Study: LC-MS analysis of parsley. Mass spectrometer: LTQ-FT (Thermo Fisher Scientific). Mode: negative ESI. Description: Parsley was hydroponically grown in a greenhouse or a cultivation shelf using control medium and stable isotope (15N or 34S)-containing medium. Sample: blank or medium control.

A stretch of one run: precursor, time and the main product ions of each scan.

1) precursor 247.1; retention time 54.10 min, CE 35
229.1	999

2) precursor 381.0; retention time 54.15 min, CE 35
363.2	999
362.4	422
336.9	286
265.5	183
253.4	183
338.0	160
301.4	143
335.0	124
285.0	100
343.4	98

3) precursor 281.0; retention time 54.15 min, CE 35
265.1	999
263.1	766
237.1	594
260.9	302
235.1	256
96.9	60
213.1	54
209.1	47
266.4	43
157.0	35

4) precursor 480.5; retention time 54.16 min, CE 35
462.3	999
434.1	380
437.4	319
280.9	220
465.9	216
411.8	214
396.2	203
463.2	202
349.2	178
444.6	167

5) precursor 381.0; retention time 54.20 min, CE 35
362.3	999
335.0	761
363.3	735
337.2	482
313.0	414
285.3	241
239.0	216
293.0	213
332.3	212
344.0	182

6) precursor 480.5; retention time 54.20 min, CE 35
434.3	999
444.2	665
462.9	532
433.2	449
351.0	364
359.3	360
394.4	357
461.9	320
445.2	276
331.0	275

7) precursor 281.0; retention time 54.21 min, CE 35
265.1	999
263.2	729
237.0	559
281.0	101
261.0	71
235.1	59
223.1	47
213.1	47
178.9	41
205.0	33

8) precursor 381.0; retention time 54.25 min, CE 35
363.3	999
335.2	782
362.2	621
337.3	500
295.2	333
380.9	327
360.1	203
313.1	177
371.2	165
322.2	165

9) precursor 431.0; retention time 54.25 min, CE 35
384.4	999
385.0	880
387.2	774
411.1	638
413.3	601
369.0	280
412.3	255
268.9	216
159.1	210
394.5	208

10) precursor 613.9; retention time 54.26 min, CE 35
591.2	999
438.6	798
595.9	778
569.2	469
555.7	358
574.0	273
483.3	260
375.3	208
452.4	169
546.1	161

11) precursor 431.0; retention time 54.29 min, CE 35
384.4	999
387.3	714
385.2	713
413.2	391
412.2	314
288.8	282
362.8	243
169.0	224
373.2	215
415.2	188

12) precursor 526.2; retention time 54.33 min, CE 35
508.5	999
507.6	911
516.6	895
503.4	796
423.8	693
480.0	692
436.0	620
497.7	541
496.8	410
422.7	334

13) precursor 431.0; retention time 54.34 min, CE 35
386.6	999
413.3	872
169.0	495
387.3	494
394.3	330
385.4	278
371.3	241
281.1	232
185.1	231
283.1	222

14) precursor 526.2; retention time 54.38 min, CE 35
507.9	999
457.9	405
481.5	285
494.3	270
490.3	243
506.3	228
480.2	225
508.9	203
471.9	175
411.8	124

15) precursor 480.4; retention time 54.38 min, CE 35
462.4	999
471.2	912
434.1	719
281.0	564
460.3	500
443.8	415
418.4	410
435.2	340
331.2	264
320.5	222

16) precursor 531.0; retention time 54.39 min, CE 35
290.2	999
331.2	938
513.2	884
485.3	632
381.0	483
522.0	475
430.2	446
226.1	344
355.2	289
170.9	284

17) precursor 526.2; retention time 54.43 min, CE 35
451.5	999
480.0	775
298.4	679
401.2	506
486.7	415
482.3	401
517.8	363
488.1	350
394.7	343
207.0	317

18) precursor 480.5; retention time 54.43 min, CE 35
462.1	999
435.4	969
460.0	869
433.8	703
444.1	596
384.3	548
445.2	539
477.6	464
414.2	454
463.6	412

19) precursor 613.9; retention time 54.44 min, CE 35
595.2	999
596.4	801
421.4	568
357.1	529
549.8	389
592.3	303
567.6	294
570.2	289
568.4	263
518.3	258

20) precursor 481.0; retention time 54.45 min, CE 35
435.2	999
462.6	879
437.2	456
281.1	297
245.2	249
399.3	223
384.2	216
444.4	203
438.0	202
242.9	202

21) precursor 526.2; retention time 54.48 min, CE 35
508.0	999
508.8	760
417.1	732
457.6	628
424.3	559
490.1	557
496.9	484
482.8	448
480.1	420
463.9	350

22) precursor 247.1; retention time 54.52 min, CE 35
229.2	999

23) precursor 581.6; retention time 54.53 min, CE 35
548.4	999
537.3	933
563.2	709
535.3	582
423.1	545
538.2	538
523.1	512
491.9	496
541.0	441
359.0	434

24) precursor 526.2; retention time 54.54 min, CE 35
481.2	999
308.2	926
507.8	912
458.0	768
293.2	561
480.1	555
327.4	501
467.3	489
468.2	390
282.7	366

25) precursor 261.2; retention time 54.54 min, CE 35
243.1	999
217.1	54
245.1	34

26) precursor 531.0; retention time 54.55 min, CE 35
331.2	999
485.1	958
487.2	943
513.0	639
494.4	636
486.2	578
484.4	497
281.1	369
342.0	361
414.3	238

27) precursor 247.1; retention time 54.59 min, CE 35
229.2	999
231.0	41

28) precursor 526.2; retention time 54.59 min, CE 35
507.6	999
508.3	505
509.0	309
480.3	306
482.0	279
516.7	247
505.8	231
434.1	213
454.3	191
457.6	191

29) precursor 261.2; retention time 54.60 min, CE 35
243.1	999

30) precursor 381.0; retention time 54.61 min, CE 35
363.3	999
362.3	970
339.3	910
337.1	833
335.1	821
361.1	646
321.2	620
337.9	449
311.1	405
319.5	355

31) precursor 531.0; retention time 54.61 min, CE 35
331.1	999
484.3	912
512.6	796
485.3	753
262.1	743
361.4	717
468.5	620
274.2	614
495.5	557
488.9	487

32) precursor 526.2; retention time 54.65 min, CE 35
507.8	999
479.9	457
436.1	447
481.6	390
509.3	234
488.3	232
265.3	217
270.1	188
323.4	184
480.8	167

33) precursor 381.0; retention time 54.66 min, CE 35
362.2	999
336.9	931
363.1	785
361.0	468
334.2	386
335.2	370
353.3	302
320.2	234
305.1	227
169.0	219

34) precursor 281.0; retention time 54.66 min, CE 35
265.2	999
263.1	771
237.1	531
235.3	109
261.1	59
253.1	49
263.9	42
233.1	34

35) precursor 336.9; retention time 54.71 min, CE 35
191.0	999
293.0	835
319.2	319
292.4	211
147.0	180
291.1	57
280.9	48
239.2	46
337.0	43
301.2	41

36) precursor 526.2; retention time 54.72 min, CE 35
508.1	999
480.1	559
312.3	269
505.8	263
518.0	250
467.1	233
466.4	177
307.3	166
482.0	148
347.2	148

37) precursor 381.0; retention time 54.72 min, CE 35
363.1	999
362.3	706
335.2	488
333.9	427
318.2	291
208.0	224
321.2	198
301.4	145
218.9	133
310.4	131

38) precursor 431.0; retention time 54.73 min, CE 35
412.8	999
384.9	730
169.1	539
387.0	477
409.7	247
388.2	230
301.1	204
312.0	191
411.4	185
373.5	170

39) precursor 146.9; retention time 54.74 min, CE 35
102.9	999
118.9	101
129.0	35

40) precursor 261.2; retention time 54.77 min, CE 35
243.2	999

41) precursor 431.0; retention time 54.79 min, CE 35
373.3	999
391.1	952
413.1	951
387.2	937
168.9	667
369.1	616
384.4	586
281.1	560
394.2	424
309.3	418

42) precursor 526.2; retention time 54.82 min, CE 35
502.9	999
480.0	939
446.3	689
440.1	632
314.1	480
467.8	405
342.3	365
508.2	358
487.2	343
339.1	329

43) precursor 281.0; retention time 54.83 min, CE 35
265.1	999
237.1	568
263.0	449
235.1	142
281.2	93
195.2	48
169.3	40
217.9	32

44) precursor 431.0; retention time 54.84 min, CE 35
413.2	999
384.7	733
370.1	432
281.2	392
169.2	370
395.0	322
359.3	251
391.1	242
357.0	234
333.4	205

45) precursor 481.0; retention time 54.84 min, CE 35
413.1	999
462.6	873
331.2	860
437.0	764
435.3	694
463.3	463
460.9	337
280.9	296
168.9	294
201.0	277

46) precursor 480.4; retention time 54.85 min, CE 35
434.0	999
435.0	529
280.8	503
171.3	430
461.9	331
347.2	313
446.1	310
436.5	303
411.9	285
335.3	245

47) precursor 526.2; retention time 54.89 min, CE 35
479.9	999
480.6	697
506.1	651
495.0	629
466.5	602
507.9	520
509.1	465
490.4	455
361.9	393
455.5	393

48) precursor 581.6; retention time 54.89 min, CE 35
513.9	999
581.5	817
563.0	808
523.4	800
483.2	775
325.4	727
535.8	697
496.4	647
479.7	585
509.0	581

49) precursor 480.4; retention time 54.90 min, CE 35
330.8	999
433.9	967
480.4	603
462.3	587
359.1	517
308.9	471
437.0	372
281.1	365
409.2	295
385.2	292

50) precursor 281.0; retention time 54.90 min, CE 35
265.1	999
263.2	699
237.1	345
262.6	174
235.0	117
238.9	41
258.9	36
233.3	33

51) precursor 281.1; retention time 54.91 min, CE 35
265.0	999
263.1	666
237.1	365
281.0	85
239.0	79
234.9	61
266.3	32

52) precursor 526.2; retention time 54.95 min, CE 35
480.1	999
507.3	700
509.5	575
441.4	478
384.0	382
504.0	352
465.1	317
508.8	314
310.1	285
488.3	263

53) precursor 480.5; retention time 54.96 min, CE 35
436.2	999
331.1	838
462.1	723
462.9	643
224.1	483
436.9	464
440.7	445
412.8	385
444.7	351
421.3	345

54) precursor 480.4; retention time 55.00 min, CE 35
434.0	999
461.9	515
331.0	514
437.0	457
435.9	400
169.0	250
383.7	241
281.1	216
443.8	182
391.0	167

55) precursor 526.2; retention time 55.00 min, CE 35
480.1	999
481.9	811
394.9	581
436.1	424
409.2	423
442.0	421
507.6	386
279.1	379
501.2	359
340.5	352

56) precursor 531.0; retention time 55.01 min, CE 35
512.9	999
381.2	630
447.1	622
484.9	509
351.8	499
486.8	297
469.1	282
485.6	253
331.1	240
511.4	215

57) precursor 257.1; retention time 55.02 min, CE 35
239.2	999
195.2	336
213.1	298
177.1	206
169.1	157
211.1	86
241.1	51
111.1	32

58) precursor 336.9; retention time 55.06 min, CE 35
293.2	999
190.9	962
292.6	659
319.2	447
147.0	290
269.2	208
317.3	187
318.3	169
337.2	145
291.1	137

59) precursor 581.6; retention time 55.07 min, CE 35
535.0	999
491.6	431
281.1	270
296.5	224
545.3	211
413.3	200
537.3	198
516.7	191
535.7	179
448.2	161

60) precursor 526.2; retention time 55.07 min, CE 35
479.9	999
304.2	618
482.5	497
458.6	493
438.4	423
468.5	414
506.1	409
379.9	398
436.9	347
462.3	312

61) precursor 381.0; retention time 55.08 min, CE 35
362.7	999
337.2	424
363.5	288
380.9	272
231.2	224
341.2	193
345.3	155
322.3	137
335.3	136
302.3	127

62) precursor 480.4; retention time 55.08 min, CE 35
281.0	999
436.1	564
331.2	490
459.9	391
397.8	367
434.2	345
435.3	327
397.0	235
437.5	228
168.9	210

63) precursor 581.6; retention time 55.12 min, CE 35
535.4	999
280.8	450
537.3	298
527.5	268
435.5	264
269.2	254
513.7	229
553.2	220
563.0	215
478.4	191

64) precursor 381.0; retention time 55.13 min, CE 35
362.2	999
335.1	404
363.0	389
312.8	307
337.2	261
344.7	197
309.3	187
361.2	148
323.2	106
353.4	100

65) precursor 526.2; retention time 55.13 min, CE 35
508.1	999
480.3	351
490.2	300
482.3	264
453.8	234
526.4	210
483.8	202
509.9	190
440.1	165
505.9	160

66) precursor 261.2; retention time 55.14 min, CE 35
243.2	999
217.1	44

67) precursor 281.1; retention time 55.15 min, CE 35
265.1	999
263.1	594
237.1	557
266.1	81
260.9	59
235.0	45
238.0	42
213.2	40
239.5	38
139.0	36

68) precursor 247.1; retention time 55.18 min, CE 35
229.1	999
203.2	33

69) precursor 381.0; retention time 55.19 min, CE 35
362.8	999
335.0	394
321.1	268
341.0	268
361.2	235
337.2	224
345.2	211
309.3	195
319.0	187
163.1	140

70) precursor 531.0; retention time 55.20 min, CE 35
485.6	999
510.9	651
512.4	570
513.4	511
413.4	442
471.0	441
487.2	431
469.6	410
281.3	345
460.6	302

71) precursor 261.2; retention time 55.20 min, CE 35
243.2	999
217.1	36

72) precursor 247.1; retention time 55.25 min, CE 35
229.2	999
231.2	41

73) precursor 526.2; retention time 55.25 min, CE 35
357.5	999
479.8	947
295.2	723
486.3	703
490.2	684
437.7	618
446.9	588
509.0	542
498.6	499
439.0	434

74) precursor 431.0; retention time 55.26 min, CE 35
387.2	999
384.3	613
413.2	552
411.2	466
156.8	298
168.9	273
371.3	271
385.5	259
394.1	245
270.3	236

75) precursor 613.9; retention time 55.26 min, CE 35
545.9	999
595.2	957
461.0	814
549.3	739
392.1	722
568.0	625
553.9	579
555.5	482
552.1	419
255.1	334

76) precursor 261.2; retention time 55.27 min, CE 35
243.1	999
217.1	45

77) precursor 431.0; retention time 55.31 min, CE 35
384.5	999
385.1	977
413.4	970
412.6	626
169.0	613
387.1	606
363.0	562
343.3	471
372.6	444
305.0	349

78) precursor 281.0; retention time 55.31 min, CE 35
265.2	999
263.0	830
237.1	514
281.2	69
181.1	69
234.9	62
247.0	48

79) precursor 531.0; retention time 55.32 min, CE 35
512.4	999
485.2	851
484.4	779
513.3	574
434.3	492
487.3	423
281.0	337
381.0	332
511.1	326
331.0	302

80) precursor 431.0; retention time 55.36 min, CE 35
386.4	999
385.1	778
413.4	696
411.1	693
384.4	637
412.5	527
281.1	341
331.5	254
390.1	252
169.2	247

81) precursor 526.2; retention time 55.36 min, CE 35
508.5	999
480.0	791
507.6	441
490.5	417
510.6	300
464.3	223
438.5	205
352.2	201
339.4	184
503.4	165

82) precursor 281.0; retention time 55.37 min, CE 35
265.2	999
263.1	582
237.0	476
281.1	111
234.8	77
193.1	35
253.4	32

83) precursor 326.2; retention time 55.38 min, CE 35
183.0	999
184.1	355
326.3	290
308.1	172
283.1	161
282.2	103
185.2	97
280.1	78
199.1	78
262.3	69

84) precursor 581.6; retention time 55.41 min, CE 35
374.5	999
550.8	847
331.2	805
563.4	756
564.5	704
573.5	654
488.6	639
307.2	494
551.6	493
534.5	476

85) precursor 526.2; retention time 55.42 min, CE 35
507.5	999
509.2	754
497.7	750
494.8	680
481.2	461
452.1	460
505.8	396
526.5	366
339.3	304
508.3	280

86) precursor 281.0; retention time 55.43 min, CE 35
265.1	999
263.0	765
237.0	605
281.1	79
261.2	57
239.4	56
205.1	48
235.0	44
210.1	31

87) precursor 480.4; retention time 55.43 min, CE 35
434.5	999
281.0	623
457.8	408
382.3	398
436.8	362
462.3	312
413.0	292
365.3	198
436.1	187
331.2	184

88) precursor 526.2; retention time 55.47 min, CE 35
480.0	999
339.4	670
507.9	407
458.2	370
509.0	355
505.8	240
465.6	189
525.9	187
483.4	174
501.8	165

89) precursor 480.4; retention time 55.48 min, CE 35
281.1	999
411.2	463
462.2	346
448.4	264
331.3	253
444.0	253
471.7	217
463.5	202
435.1	193
219.5	178

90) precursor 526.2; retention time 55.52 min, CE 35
507.9	999
339.4	789
509.0	519
479.5	405
506.1	351
457.6	327
481.9	282
452.5	246
249.1	205
490.3	199

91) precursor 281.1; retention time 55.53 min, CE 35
265.0	999
237.1	572
263.1	539
235.0	119
265.8	92
219.2	43
213.0	41
253.0	40
275.0	36

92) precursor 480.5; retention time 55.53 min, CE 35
463.4	999
462.3	726
461.5	497
444.2	494
433.9	471
411.7	447
436.4	395
437.0	352
435.2	348
331.0	324

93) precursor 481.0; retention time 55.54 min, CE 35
463.4	999
385.0	744
435.4	693
169.0	630
281.2	566
400.9	527
331.2	503
198.8	415
443.1	408
390.9	371

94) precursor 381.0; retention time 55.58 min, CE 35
363.3	999
361.1	778
337.3	670
362.4	603
231.1	457
297.1	346
320.4	283
307.1	250
344.9	235
251.0	196

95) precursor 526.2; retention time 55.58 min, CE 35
507.5	999
339.5	593
508.9	407
490.2	332
480.2	331
383.0	290
488.1	270
517.0	267
422.4	228
508.2	161

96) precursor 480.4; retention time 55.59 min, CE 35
470.9	999
462.5	941
444.0	904
236.9	727
465.6	480
442.2	410
231.1	381
434.5	368
281.1	343
413.3	308

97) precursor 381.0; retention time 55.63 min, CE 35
362.2	999
363.1	803
337.1	693
284.9	340
334.2	318
231.3	311
361.1	283
199.1	252
295.0	220
323.1	204

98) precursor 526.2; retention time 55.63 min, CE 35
507.7	999
482.2	502
508.5	443
479.9	443
516.1	429
325.5	373
497.7	363
511.4	358
489.9	345
428.1	298

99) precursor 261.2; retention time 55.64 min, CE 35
243.1	999
217.0	46

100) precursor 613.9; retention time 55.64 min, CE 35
595.5	999
570.8	730
521.1	492
591.6	306
569.9	282
539.6	279
452.5	247
550.2	246
568.0	238
450.2	238
